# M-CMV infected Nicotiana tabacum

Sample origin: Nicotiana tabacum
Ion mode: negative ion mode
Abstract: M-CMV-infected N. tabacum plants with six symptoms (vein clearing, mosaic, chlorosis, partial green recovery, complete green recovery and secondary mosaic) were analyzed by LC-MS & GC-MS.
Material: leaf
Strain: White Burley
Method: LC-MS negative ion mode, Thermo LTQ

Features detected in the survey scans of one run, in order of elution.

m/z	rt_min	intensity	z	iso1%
257.0	0.72	3.5e3	-	-
300.2	0.72	3.0e3	-	-
109.1	0.72	2.8e3	-	-
296.9	0.72	2.4e3	-	-
424.0	0.72	2.3e3	-	-
625.0	0.72	2.1e3	-	-
502.0	0.72	1.9e3	-	-
643.0	0.72	1.6e3	-	-
833.5	0.72	1.1e3	-	-
90.2	0.73	5.5e3	-	-
398.8	0.73	3.7e3	-	-
340.1	0.73	2.7e3	-	-
338.9	0.73	2.6e3	-	-
460.5	0.73	2.1e3	-	-
517.0	0.73	2.1e3	-	-
294.9	0.73	1.9e3	-	-
610.0	0.73	1.8e3	-	-
479.8	0.73	1.6e3	-	-
198.0	0.73	1.6e3	-	-
354.2	0.74	5.6e3	-	-
256.4	0.74	4.6e3	-	-
172.1	0.74	3.2e3	-	-
556.0	0.74	2.3e3	-	-
176.1	0.74	2.0e3	-	-
606.9	0.74	1.5e3	-	-
562.7	0.74	1.5e3	-	-
702.4	0.74	1.3e3	-	-
725.5	0.74	8.0e2	-	-
290.1	0.75	3.2e3	-	-
477.0	0.75	2.7e3	-	-
570.8	0.75	1.5e3	-	-
636.4	0.75	1.5e3	-	-
614.2	0.75	1.5e3	-	-
529.9	0.75	1.5e3	-	-
539.7	0.75	1.3e3	-	-
631.6	0.75	8.1e2	-	-
492.8	0.75	6.0e3	1	31
552.9	0.75	5.5e3	-	-
461.2	0.75	3.9e3	-	-
514.7	0.75	3.2e3	-	-
590.5	0.75	2.6e3	-	-
535.0	0.75	2.4e3	-	-
418.5	0.75	2.2e3	-	-
292.2	0.75	2.2e3	-	-
421.9	0.75	2.0e3	-	-
496.2	0.75	2.0e3	-	-
348.0	0.75	1.9e3	-	-
490.3	0.75	1.7e3	-	-
634.5	0.75	1.5e3	-	-
460.0	0.75	1.5e3	-	-
652.3	0.75	1.4e3	-	-
505.2	0.75	1.3e3	-	-
330.2	0.75	1.3e3	-	-
595.1	0.75	1.3e3	-	-
639.3	0.75	1.1e3	-	-
562.1	0.75	1.1e3	-	-
391.1	0.76	5.2e3	-	-
275.0	0.76	3.5e3	-	-
478.2	0.76	2.9e3	-	-
353.1	0.76	2.8e3	-	-
459.2	0.76	2.3e3	-	-
640.1	0.76	2.3e3	-	-
528.8	0.76	1.8e3	-	-
678.0	0.76	1.7e3	-	-
375.9	0.76	1.6e3	-	-
296.0	0.76	1.5e3	-	-
668.8	0.76	1.4e3	-	-
726.6	0.76	1.2e3	-	-
630.6	0.76	9.7e2	-	-
177.0	0.77	5.3e3	-	-
334.7	0.77	4.5e3	-	-
357.0	0.77	2.5e3	-	-
202.0	0.77	2.2e3	-	-
420.9	0.77	1.8e3	-	-
200.3	0.77	1.7e3	-	-
470.9	0.77	1.6e3	-	-
707.2	0.77	1.2e3	-	-
445.1	0.77	9.3e2	-	-
159.1	0.78	4.7e3	-	-
276.9	0.78	3.4e3	-	-
537.9	0.78	1.7e3	-	-
325.2	0.78	1.4e3	-	-
219.9	0.78	5.7e3	-	-
203.0	0.78	4.4e3	-	-
236.1	0.78	2.6e3	-	-
383.8	0.78	2.2e3	-	-
278.1	0.79	2.0e3	-	-
332.6	0.79	1.9e3	-	-
363.8	0.79	1.6e3	-	-
380.0	0.79	1.3e3	-	-
386.8	0.79	1.0e3	-	-
292.1	0.80	1.4e3	-	-
482.3	0.80	9.5e2	-	-
86.2	0.81	4.4e3	-	-
204.1	0.81	4.1e3	-	-
295.1	0.81	1.1e3	-	-
314.2	0.81	7.2e2	-	-
334.2	0.82	1.3e3	-	-
252.0	0.82	1.0e3	-	-
274.0	0.82	1.1e3	-	-
486.5	0.82	7.2e2	-	-
111.2	0.83	3.2e3	-	-
234.0	0.84	3.7e3	-	-
340.2	0.84	1.4e3	-	-
216.3	0.84	1.1e3	-	-
306.1	0.86	9.6e2	-	-
308.5	0.86	9.0e2	-	-
356.2	0.87	1.2e3	-	-
388.4	0.87	7.4e2	-	-
217.0	0.88	1.1e3	-	-
317.0	0.88	8.1e2	-	-
309.1	0.89	2.1e3	-	-
296.5	0.89	1.7e3	-	-
206.2	0.90	8.9e2	-	-
260.1	0.91	3.6e3	-	-
178.3	0.91	4.4e3	-	-
264.8	0.91	4.1e3	-	-
200.2	0.91	1.7e3	-	-
310.3	0.92	1.8e3	-	-
220.3	0.92	1.1e3	-	-
215.1	0.93	2.7e3	-	-
410.7	0.93	7.9e2	-	-
280.5	0.95	1.2e3	-	-
351.2	0.95	9.8e2	1	39
220.0	0.99	8.5e2	-	-
353.9	0.99	7.4e2	-	-
236.0	1.00	1.1e3	-	-
322.8	1.00	1.6e3	-	-
244.5	1.00	1.1e3	-	-
156.1	1.00	8.7e2	-	-
327.1	1.01	4.6e3	1	16
243.0	1.03	2.8e3	-	-
287.0	1.03	7.2e2	-	-
305.0	1.04	3.1e3	1	19
342.3	1.04	1.8e3	-	-
271.1	1.04	1.3e3	-	-
370.7	1.04	7.8e2	-	-
320.3	1.05	7.3e2	-	-
326.8	1.05	1.4e3	-	-
277.1	1.05	1.1e3	-	-
172.0	1.06	3.4e3	-	-
194.0	1.06	2.4e3	-	-
251.1	1.06	1.0e3	-	-
669.4	1.06	7.7e2	-	-
402.8	1.07	4.3e3	-	-
359.1	1.07	3.9e3	1	19
303.0	1.07	3.3e3	-	-
493.3	1.07	2.5e3	1	20
477.3	1.07	2.5e3	1	30
417.1	1.07	2.1e3	1	25
249.2	1.07	1.9e3	-	-
235.0	1.07	1.5e3	-	-
401.1	1.07	1.3e3	-	-
338.1	1.07	1.2e3	1	29
685.3	1.07	1.2e3	1	44
282.5	1.07	1.0e3	-	-
459.2	1.07	9.8e2	-	-
358.2	1.07	9.1e2	-	-
535.4	1.07	9.0e2	-	-
290.9	1.07	9.0e2	-	-
368.6	1.07	8.4e2	-	-
331.0	1.07	7.4e2	-	-
148.1	1.08	5.1e3	-	-
402.2	1.08	2.8e3	-	-
268.1	1.08	1.9e3	-	-
404.1	1.08	9.8e2	-	-
325.2	1.08	9.1e2	-	-
270.3	1.08	9.1e2	-	-
245.1	1.09	2.5e3	-	-
206.1	1.09	1.4e3	-	-
308.1	1.09	1.4e3	-	-
294.9	1.09	9.2e2	-	-
202.0	1.09	2.8e3	-	-
405.1	1.09	1.9e3	-	-
178.3	1.10	3.4e3	-	-
373.1	1.11	5.5e3	1	20
297.2	1.11	1.9e3	-	-
780.5	1.12	7.8e2	1	52
989.1	1.13	1.6e3	1	55
503.3	1.14	1.6e3	-	-
989.2	1.14	1.6e3	1	56
296.4	1.14	7.3e2	-	-
217.1	1.14	1.1e3	-	-
605.2	1.15	1.3e3	1	29
259.1	1.15	8.6e2	-	-
294.5	1.16	9.8e2	-	-
267.1	1.17	3.6e3	-	-
405.1	1.17	3.1e3	1	22
330.1	1.17	2.4e3	-	-
156.1	1.17	1.5e3	-	-
404.2	1.17	1.0e3	-	-
359.2	1.17	1.0e3	-	-
357.1	1.17	8.5e2	-	-
314.2	1.17	7.7e2	-	-
203.1	1.18	5.6e3	1	17
188.1	1.18	2.8e3	-	-
216.1	1.18	2.4e3	-	-
317.6	1.18	2.2e3	-	-
437.0	1.18	1.5e3	-	-
331.1	1.18	1.2e3	1	29
495.0	1.18	1.0e3	-	-
303.1	1.18	8.6e2	-	-
258.1	1.18	8.6e2	-	-
296.2	1.18	7.2e2	-	-
246.2	1.18	2.5e3	-	-
295.2	1.18	1.7e3	-	-
302.1	1.18	1.1e3	-	-
358.0	1.18	8.4e2	-	-
225.9	1.19	4.2e3	-	-
229.9	1.19	2.0e3	-	-
236.1	1.21	1.4e3	-	-
365.1	1.22	1.2e3	-	-
327.0	1.23	1.5e3	-	-
301.9	1.23	9.4e2	-	-
311.3	1.23	7.8e2	-	-
467.2	1.24	9.3e2	-	-
320.0	1.24	8.3e2	-	-
329.2	1.25	1.6e3	-	-
341.2	1.25	8.2e2	-	-
282.2	1.26	1.4e3	-	-
503.0	1.27	2.1e3	1	26
380.1	1.27	1.1e3	-	-
459.0	1.28	3.6e3	-	-
373.3	1.28	1.7e3	-	-
229.1	1.28	1.1e3	-	-
278.4	1.28	1.1e3	-	-
458.4	1.28	1.0e3	-	-
433.3	1.28	1.0e3	1	32
396.7	1.28	9.2e2	-	-
216.2	1.28	8.9e2	-	-
328.0	1.28	8.5e2	-	-
327.1	1.28	8.5e2	-	-
349.3	1.28	7.5e2	-	-
208.1	1.30	4.6e3	-	-
467.3	1.30	1.0e3	-	-
402.7	1.30	1.0e3	-	-
217.0	1.31	4.5e3	-	-
170.0	1.32	2.3e3	-	-
188.0	1.32	1.8e3	-	-
189.0	1.32	1.5e3	-	-
344.2	1.32	1.2e3	-	-
206.2	1.32	8.7e2	-	-
341.2	1.32	8.2e2	-	-
148.1	1.33	3.0e3	-	-
353.1	1.33	1.4e3	-	-
611.3	1.33	1.0e3	1	24
319.5	1.33	7.6e2	-	-
142.1	1.34	4.8e3	-	-
361.2	1.34	4.1e3	-	-
285.2	1.34	2.8e3	1	18
311.1	1.35	2.0e3	1	29
351.1	1.35	8.8e2	-	-
373.1	1.35	8.0e2	-	-
385.1	1.36	8.1e2	-	-
234.3	1.37	1.7e3	-	-
304.2	1.37	5.1e3	-	-
525.1	1.37	3.1e3	-	-
327.0	1.37	3.0e3	-	-
509.2	1.37	2.2e3	-	-
489.1	1.37	1.8e3	-	-
510.3	1.37	1.2e3	-	-
299.2	1.37	1.1e3	-	-
260.9	1.37	1.1e3	-	-
303.1	1.37	1.1e3	-	-
522.8	1.37	1.0e3	-	-
433.3	1.37	1.0e3	-	-
356.7	1.37	9.3e2	-	-
644.3	1.37	9.0e2	1	55
399.3	1.38	5.0e3	1	33
251.0	1.38	2.5e3	-	-
415.2	1.38	2.3e3	1	21
309.1	1.38	1.5e3	-	-
265.1	1.38	1.0e3	-	-
533.3	1.38	9.8e2	-	-
294.2	1.38	8.9e2	-	-
471.1	1.38	7.8e2	-	-
549.4	1.38	7.6e2	-	-
659.4	1.38	7.6e2	-	-
294.7	1.39	3.3e3	-	-
205.1	1.39	3.1e3	-	-
267.1	1.39	2.6e3	1	21
192.1	1.39	2.5e3	-	-
323.2	1.39	1.9e3	-	-
194.1	1.39	1.7e3	-	-
264.4	1.39	1.5e3	-	-
160.2	1.39	1.4e3	-	-
217.1	1.39	1.0e3	-	-
374.3	1.39	9.1e2	-	-
419.1	1.39	1.7e3	-	-
324.1	1.39	1.3e3	-	-
408.2	1.39	8.2e2	-	-
344.0	1.40	3.2e3	-	-
188.0	1.40	1.6e3	-	-
242.3	1.40	1.6e3	-	-
249.1	1.40	9.9e2	-	-
202.0	1.40	9.2e2	-	-
301.1	1.41	9.0e2	-	-
359.2	1.42	1.4e3	-	-
727.4	1.42	1.0e3	1	47
355.1	1.43	3.4e3	1	30
439.2	1.43	9.0e2	-	-
325.1	1.43	8.2e2	-	-
437.2	1.43	3.2e3	-	-
317.7	1.43	1.3e3	-	-
235.1	1.43	1.2e3	-	-
259.0	1.43	1.0e3	-	-
302.1	1.43	1.0e3	-	-
514.3	1.44	7.4e2	-	-
421.2	1.45	4.9e3	-	-
293.1	1.45	3.9e3	-	-
210.1	1.45	2.6e3	-	-
382.2	1.45	1.7e3	1	38
140.0	1.45	9.7e2	-	-
497.3	1.45	7.8e2	-	-
271.3	1.46	1.2e3	-	-
178.3	1.46	2.8e3	-	-
284.2	1.46	2.6e3	-	-
285.1	1.46	2.3e3	-	-
277.2	1.46	8.6e2	-	-
869.2	1.46	8.5e2	-	-
477.3	1.46	7.6e2	-	-
433.1	1.47	1.5e3	-	-
325.2	1.47	1.1e3	-	-
240.1	1.47	7.5e2	-	-
250.0	1.49	4.3e3	-	-
305.1	1.49	2.1e3	-	-
515.3	1.49	2.0e3	-	-
206.2	1.49	1.4e3	-	-
192.9	1.50	3.6e3	-	-
154.0	1.50	2.5e3	-	-
160.3	1.50	1.5e3	-	-
293.1	1.51	4.1e3	-	-
142.0	1.51	2.7e3	-	-
222.1	1.51	2.6e3	-	-
279.2	1.51	1.6e3	-	-
226.5	1.51	1.3e3	-	-
500.3	1.51	1.1e3	-	-
335.2	1.51	2.5e3	-	-
245.1	1.51	2.2e3	-	-
188.1	1.51	1.4e3	-	-
307.1	1.51	9.2e2	-	-
345.1	1.51	8.9e2	-	-
280.1	1.51	8.1e2	-	-
296.3	1.52	7.4e2	-	-
444.3	1.53	8.3e2	-	-
257.1	1.54	3.1e3	-	-
267.2	1.54	2.6e3	-	-
367.2	1.54	2.1e3	1	23
266.4	1.54	9.4e2	-	-
343.2	1.55	2.4e3	-	-
399.2	1.55	8.0e2	-	-
382.3	1.56	1.8e3	-	-
359.2	1.56	1.5e3	1	30
236.1	1.56	1.4e3	-	-
278.5	1.56	1.2e3	-	-
499.3	1.56	8.1e2	-	-
419.2	1.57	2.6e3	-	-
727.4	1.57	2.1e3	1	46
351.1	1.57	1.1e3	-	-
418.4	1.57	8.7e2	-	-
746.9	1.57	8.6e2	-	-
447.1	1.57	8.5e2	-	-
726.8	1.57	8.2e2	-	-
371.1	1.58	9.1e2	-	-
469.2	1.58	7.4e2	-	-
827.2	1.58	7.3e2	-	-
207.0	1.60	5.6e3	1	20
433.2	1.60	2.2e3	-	-
212.4	1.60	1.1e3	-	-
454.1	1.60	1.0e3	-	-
340.1	1.60	8.0e2	-	-
252.1	1.60	7.7e2	-	-
347.2	1.60	7.2e2	-	-
355.2	1.60	5.5e3	1	22
269.1	1.60	4.7e3	1	19
180.0	1.60	4.6e3	-	-
170.1	1.60	3.8e3	-	-
176.1	1.60	2.0e3	-	-
268.3	1.60	2.0e3	-	-
327.0	1.60	9.5e2	-	-
383.0	1.60	8.2e2	-	-
398.4	1.60	7.2e2	-	-
167.1	1.61	4.8e3	-	-
437.2	1.61	9.8e2	1	31
414.8	1.62	2.3e3	-	-
363.1	1.62	1.1e3	-	-
377.2	1.62	1.0e3	1	40
380.2	1.63	3.4e3	1	21
175.0	1.63	2.2e3	-	-
414.3	1.63	2.1e3	-	-
421.1	1.63	1.9e3	-	-
217.1	1.63	1.3e3	-	-
335.2	1.63	1.1e3	-	-
402.4	1.63	1.0e3	-	-
210.3	1.63	7.6e2	-	-
372.3	1.64	1.9e3	-	-
329.1	1.64	1.4e3	-	-
196.0	1.64	1.1e3	-	-
325.0	1.64	1.7e3	1	25
229.1	1.65	1.6e3	-	-
